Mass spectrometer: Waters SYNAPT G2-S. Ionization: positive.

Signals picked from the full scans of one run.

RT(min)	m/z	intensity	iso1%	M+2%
11.51	528.888	6.9e2	-	-
11.51	608.294	6.6e2	-	-
11.52	405.161	7.4e2	-	-
11.52	611.303	5.5e2	-	-
11.52	537.262	9.4e2	50	-
11.52	494.222	6.9e2	-	-
11.52	341.175	5.6e2	-	-
11.52	723.355	5.4e2	-	-
11.52	312.150	5.3e2	-	-
11.52	981.265	5.2e2	-	-
11.52	564.927	4.9e2	-	-
11.53	439.211	7.9e2	-	-
11.53	838.431	7.5e2	-	-
11.53	303.084	6.9e2	-	-
11.53	294.138	5.3e2	-	-
11.53	647.297	4.9e2	-	-
11.53	554.282	6.7e2	-	-
11.53	794.384	6.7e2	78	-
11.53	480.214	5.8e2	-	-
11.53	560.938	5.8e2	-	-
11.53	478.713	5.8e2	-	-
11.53	625.316	5.5e2	-	-
11.53	556.238	5.0e2	-	-
11.54	570.906	1.1e3	-	-
11.54	566.911	8.7e2	-	-
11.54	396.193	7.7e2	-	-
11.54	356.929	7.3e2	-	-
11.54	759.217	6.5e2	-	-
11.54	277.113	6.4e2	-	-
11.54	483.246	5.5e2	-	-
11.54	834.384	5.1e2	-	-
11.54	581.281	5.0e2	-	-
11.55	378.158	8.5e2	-	-
11.55	611.171	7.3e2	-	-
11.55	374.140	5.8e2	-	-
11.55	533.226	5.1e2	-	-
11.55	310.126	5.0e2	-	-
11.58	241.268	7.3e2	-	-
11.60	410.172	6.2e2	-	-
11.62	834.227	1.0e3	-	-
